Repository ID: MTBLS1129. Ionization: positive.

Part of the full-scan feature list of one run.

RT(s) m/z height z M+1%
154 653.325 1.3e4 1 35
154 644.633 6.6e3 3 102
154 443.216 5.0e3 - -
154 547.756 4.0e3 - -
155 372.218 5.0e3 2 44
155 374.204 4.7e3 2 38
155 255.945 1.5e4 - -
155 526.294 1.2e4 - -
155 526.045 1.1e4 2 70
155 358.198 1.0e4 - -
155 472.288 9.0e3 2 56
155 386.730 3.8e3 2 56
155 545.620 3.6e3 3 76
156 471.596 1.5e4 3 66
156 583.280 6.9e3 2 55
156 345.199 4.9e3 3 49
156 770.401 1.5e4 - -
156 554.289 4.4e3 - -
156 599.781 4.3e3 - -
156 627.829 3.7e3 3 75
156 578.303 2.4e4 - -
156 578.431 2.2e4 - -
156 661.204 2.1e4 - -
156 792.078 1.8e4 - -
156 578.181 1.8e4 2 50
156 660.491 1.8e4 1 31
156 578.556 1.7e4 - -
156 452.730 1.5e4 2 47
156 924.681 1.5e4 - -
156 924.878 1.3e4 - -
156 777.057 1.0e4 - -
156 925.077 9.4e3 - -
156 679.495 8.2e3 - -
156 578.802 7.7e3 - -
156 594.185 7.2e3 - -
156 776.889 6.7e3 2 95
156 594.568 5.7e3 - -
156 666.193 5.4e3 - -
156 932.270 5.3e3 - -
156 666.341 5.2e3 - -
156 925.278 5.0e3 - -
156 924.275 4.6e3 - -
156 679.640 4.3e3 - -
156 932.063 4.2e3 - -
156 314.806 4.0e3 - -
156 798.237 3.6e3 3 99
156 827.921 2.6e4 3 134
156 710.363 2.4e4 - -
156 828.425 2.3e4 - -
156 679.069 2.0e4 - -
156 679.210 1.9e4 - -
156 621.322 1.6e4 - -
156 678.929 1.5e4 - -
156 679.353 1.4e4 - -
156 709.651 1.4e4 1 36
156 621.573 1.2e4 - -
156 710.504 1.2e4 - -
156 924.478 1.1e4 - -
156 621.196 1.1e4 - -
156 993.503 1.1e4 - -
156 661.353 1.0e4 - -
156 670.923 9.8e3 - -
156 792.411 9.6e3 - -
156 993.700 9.4e3 - -
156 671.064 9.0e3 - -
156 827.753 8.8e3 - -
156 828.757 8.4e3 - -
156 834.582 8.2e3 - -
156 782.571 8.1e3 - -
156 834.412 7.8e3 2 59
156 594.310 7.5e3 - -
156 578.055 7.2e3 - -
156 993.312 7.0e3 1 35
156 993.905 6.8e3 - -
156 670.779 6.7e3 - -
156 594.438 6.7e3 - -
156 336.393 6.4e3 2 41
156 715.500 6.4e3 - -
156 678.783 6.3e3 - -
156 782.411 6.2e3 3 125
156 671.210 6.1e3 - -
156 715.359 5.9e3 - -
156 435.542 5.5e3 3 83
156 642.627 5.5e3 - -
156 834.749 5.3e3 - -
156 782.906 5.2e3 - -
156 711.938 5.0e3 - -
156 621.074 4.9e3 - -
156 950.285 4.8e3 - -
156 932.463 4.6e3 - -
156 715.213 4.6e3 - -
156 791.745 4.5e3 - -
156 792.744 4.4e3 - -
156 994.100 4.3e3 - -
156 587.184 4.2e3 - -
156 950.491 4.2e3 - -
156 811.086 4.1e3 3 82
156 336.644 3.9e3 - -
156 950.093 3.9e3 - -
156 666.051 3.7e3 - -
156 950.696 3.6e3 - -
156 587.308 3.5e3 - -
157 671.779 1.9e4 2 64
157 460.840 1.3e4 3 68
157 791.915 1.2e4 3 135
157 663.792 9.9e3 2 68
157 771.401 8.6e3 - -
157 653.068 7.2e3 2 42
157 749.392 6.5e3 - -
157 642.480 5.8e3 - -
157 818.414 5.7e3 3 115
157 443.528 5.5e3 3 52
157 642.338 5.0e3 - -
157 682.765 4.8e3 - -
157 237.002 4.7e3 - -
157 455.513 4.5e3 3 72
157 712.080 4.3e3 - -
157 218.977 4.3e3 - -
157 749.233 4.2e3 3 109
157 691.358 4.1e3 2 51
157 516.789 4.0e3 - -
157 473.487 3.9e3 - -
157 345.882 3.7e3 - -
157 671.071 7.0e3 - -
157 690.748 5.3e3 - -
157 399.524 5.2e3 3 65
157 745.417 1.2e4 1 34
157 498.779 6.8e3 - -
157 392.187 6.6e3 - -
157 373.216 5.8e3 2 40
158 442.591 2.1e4 3 65
158 574.698 7.1e3 - -
158 498.529 6.2e3 - -
158 574.292 5.7e3 - -
158 664.706 5.6e3 - -
158 663.377 5.3e3 - -
158 177.138 4.4e3 - -
158 455.240 3.9e3 - -
158 508.273 3.6e3 - -
158 717.865 3.6e3 - -
158 456.848 8.7e3 - -
158 456.646 7.4e3 - -
158 457.047 6.6e3 - -
158 118.065 5.3e3 - -
158 570.808 4.8e3 - -
158 570.554 4.7e3 2 81
158 733.847 9.7e3 2 76
158 502.218 7.3e3 3 84
158 320.124 6.0e3 - -
158 343.232 5.9e3 2 41
158 677.356 4.9e3 - -
158 677.642 4.6e3 - -
158 677.494 4.2e3 - -
158 609.319 4.0e3 - -
159 319.173 4.6e3 - -
159 494.775 7.9e3 - -
159 190.089 6.6e3 - -
159 392.197 5.0e3 - -
159 236.999 4.5e3 - -
159 236.070 3.8e3 - -
159 458.256 1.0e4 2 48
159 366.901 6.7e3 3 70
159 391.949 6.2e3 2 53
160 371.228 1.6e4 1 18
160 325.206 8.4e3 3 60
160 257.975 5.7e3 - -
160 487.306 5.0e3 2 48
160 409.182 4.3e3 - -
160 386.873 3.5e3 - -
160 519.764 1.5e4 2 58
160 593.907 8.7e3 - -
160 594.108 8.0e3 - -
160 594.309 5.1e3 - -
160 359.497 5.0e3 - -
160 218.974 4.3e3 - -
160 362.239 4.2e3 - -
160 494.269 3.6e3 - -
161 687.320 4.4e3 2 65
161 667.090 4.1e3 - -
161 701.762 4.0e3 - -
161 577.351 4.3e3 - -
161 417.452 8.0e3 2 49
161 417.702 7.2e3 - -
161 605.306 6.2e3 2 70
161 377.145 5.5e3 - -
161 336.191 5.0e3 - -
161 218.977 4.6e3 - -
161 627.295 4.4e3 2 61
161 814.912 4.1e3 2 90
161 272.186 1.9e4 - -
161 147.091 1.4e4 - -
161 328.160 1.1e4 - -
161 215.125 8.7e3 - -
161 450.247 7.5e3 2 56
161 450.502 7.3e3 2 28
161 409.217 6.4e3 2 59
161 556.262 6.1e3 3 80
161 683.019 5.0e3 3 115
161 557.086 4.1e3 - -
162 450.252 7.1e3 2 59
162 575.301 6.5e3 3 93
162 512.605 3.9e3 - -
162 777.633 2.8e4 2 144
162 948.965 1.5e4 - -
162 787.365 7.9e3 - -
162 541.285 7.9e3 2 52
162 830.603 6.4e3 - -
162 957.949 6.3e3 2 59
162 441.233 6.2e3 1 24
162 830.198 6.0e3 - -
162 957.700 5.5e3 1 48
162 793.182 4.9e3 - -
162 787.117 4.8e3 2 129
162 793.586 4.5e3 - -
162 236.070 3.8e3 - -
162 948.208 2.9e4 2 86
162 758.573 2.5e4 1 67
162 766.562 1.5e4 - -
162 766.361 1.5e4 1 17
162 947.958 1.2e4 - -
162 766.765 1.2e4 - -
162 393.759 8.9e3 2 38
162 766.959 8.0e3 - -
162 830.398 7.1e3 - -
162 330.201 6.2e3 - -
162 830.595 6.1e3 - -
162 506.624 6.1e3 3 87
162 766.166 6.1e3 1 68
162 793.380 5.6e3 - -
162 630.095 4.4e3 - -
162 493.785 4.1e3 - -
162 774.149 4.0e3 - -
162 638.969 3.9e3 - -
162 638.804 3.7e3 3 78
163 437.861 4.5e3 3 93
163 346.199 4.1e3 - -
163 318.201 3.6e3 - -
163 583.700 2.0e4 - -
163 486.589 1.8e4 - -
163 583.902 1.5e4 - -
163 486.419 1.3e4 3 120
163 583.501 1.2e4 - -
163 584.102 8.6e3 - -
163 486.917 8.3e3 - -
163 640.327 7.5e3 2 69
163 457.787 7.3e3 2 64
163 729.369 7.2e3 - -
163 357.193 6.0e3 3 53
163 535.282 5.5e3 2 57
163 573.304 4.6e3 2 59
163 729.119 4.4e3 2 123
163 465.927 4.0e3 - -
164 516.810 1.5e4 2 34
164 427.228 4.4e3 3 67
164 584.301 4.3e3 - -
164 737.389 1.1e4 2 69
164 504.585 9.5e3 3 86
164 578.804 9.0e3 2 67
164 403.207 4.7e3 - -
164 378.688 4.5e3 - -
164 504.579 8.2e3 - -
164 353.876 6.9e3 - -
164 304.151 6.4e3 - -
164 530.309 6.0e3 1 29
164 394.874 3.6e3 - -
165 282.473 3.0e4 - -
165 478.489 2.1e4 - -
165 478.240 2.0e4 2 62
165 506.271 5.9e3 - -
165 478.992 5.3e3 - -
165 557.264 5.0e3 - -
165 145.065 4.9e3 - -
165 264.158 4.5e3 - -
165 205.087 4.3e3 - -
165 487.974 3.7e3 - -
165 538.533 1.8e4 2 75
165 400.585 1.8e4 3 60
165 600.383 1.0e4 1 24
165 637.318 8.3e3 3 113
165 431.232 6.4e3 - -
165 718.036 4.9e3 - -
165 401.250 4.9e3 - -
165 600.868 4.2e3 - -
165 218.974 4.2e3 - -
165 431.426 4.2e3 - -
165 487.723 3.9e3 2 74
165 538.783 2.1e4 2 33
165 415.254 1.0e4 1 24
165 431.027 6.2e3 - -
165 694.866 5.8e3 2 77
165 378.165 3.6e3 - -
166 300.200 1.3e4 2 41
166 360.236 6.1e3 - -
166 525.667 2.8e4 1 12
166 657.329 2.2e4 - -
166 526.270 1.9e4 - -
166 526.469 7.3e3 - -
166 688.772 4.7e3 2 72
166 875.768 4.7e3 - -
166 666.565 4.6e3 - -
166 724.010 4.4e3 3 117
166 731.335 4.2e3 3 107
166 533.455 4.1e3 - -
166 657.079 2.6e4 2 46
166 507.936 1.9e4 3 75
166 381.208 1.2e4 2 43
166 343.130 1.1e4 - -
166 381.456 1.1e4 - -
166 596.650 5.8e3 3 101
166 876.103 3.6e3 - -
167 544.629 2.8e4 3 82
167 397.227 1.7e4 2 47
167 656.836 1.6e4 1 38
167 816.439 5.6e3 2 85
167 492.651 4.7e3 - -
167 418.210 4.5e3 - -
167 557.275 4.0e3 - -
167 492.451 3.8e3 - -
167 248.223 2.0e4 - -
167 816.430 4.8e3 2 99
167 531.793 4.7e3 2 102
167 615.557 3.7e3 - -
167 418.461 3.6e3 - -
167 663.885 2.1e4 2 79
167 455.575 1.1e4 3 69
167 441.789 5.1e3 - -
167 882.564 4.4e3 1 49
167 682.860 3.7e3 2 82
167 420.763 5.9e3 2 44
167 236.999 4.7e3 - -
168 476.228 6.4e3 3 64
168 245.135 5.4e3 - -
168 218.977 4.5e3 - -
168 609.298 1.7e4 1 39
168 443.604 1.5e4 3 47
168 250.605 1.3e4 2 23
168 447.599 1.2e4 3 72
168 305.153 1.0e4 2 39
168 670.894 5.3e3 2 77
168 409.530 3.9e3 3 52
168 590.033 3.7e3 - -
168 422.736 8.1e3 2 67
168 409.202 5.1e3 - -
168 384.534 4.6e3 3 73
168 255.010 3.6e3 - -
169 513.305 4.8e3 1 42
169 529.298 1.4e4 2 53
169 433.982 7.0e3 2 56
169 118.065 6.3e3 - -
169 434.237 6.1e3 - -
169 578.305 1.2e4 3 90
169 273.095 4.5e3 - -
169 695.368 3.7e3 - -
170 521.783 1.1e4 2 67
170 446.729 3.8e3 - -
170 272.936 8.4e3 - -
170 257.975 5.7e3 - -
170 481.261 2.0e4 - -
170 459.278 5.4e3 - -
171 540.290 4.9e3 2 41
171 333.186 4.7e3 - -
171 236.073 3.9e3 - -
171 118.122 7.1e3 - -
171 177.955 5.8e3 - -
171 645.314 3.5e3 - -
172 536.297 3.5e3 2 77
172 434.194 1.2e4 - -
172 578.252 1.1e4 3 94
172 847.900 8.3e3 2 97
172 177.952 5.8e3 - -
172 538.530 4.1e3 - -
172 643.559 3.6e3 - -
172 433.946 1.4e4 2 48
172 594.610 8.8e3 3 100
172 593.263 4.3e3 2 58
172 549.609 4.1e3 3 92
172 236.070 3.6e3 - -
172 469.501 1.9e4 2 47
172 469.751 1.8e4 2 29
172 539.785 1.1e4 2 56
172 625.664 8.0e3 3 101
172 474.908 5.2e3 3 98
172 552.784 4.3e3 - -
172 501.936 3.9e3 - -
173 360.186 1.4e4 3 52
173 393.955 9.1e3 - -
173 402.688 7.0e3 - -
173 402.940 5.9e3 - -
173 531.794 5.8e3 2 53
173 785.391 5.3e3 2 89
173 536.917 4.4e3 3 60
173 886.530 4.1e3 - -
173 452.279 8.8e3 2 48
173 734.707 4.4e3 3 109
173 508.308 3.6e3 2 49
173 577.559 5.2e3 - -
173 577.804 3.7e3 - -
174 681.381 9.6e3 2 81
174 637.867 4.8e3 2 77
174 462.742 1.5e4 2 45
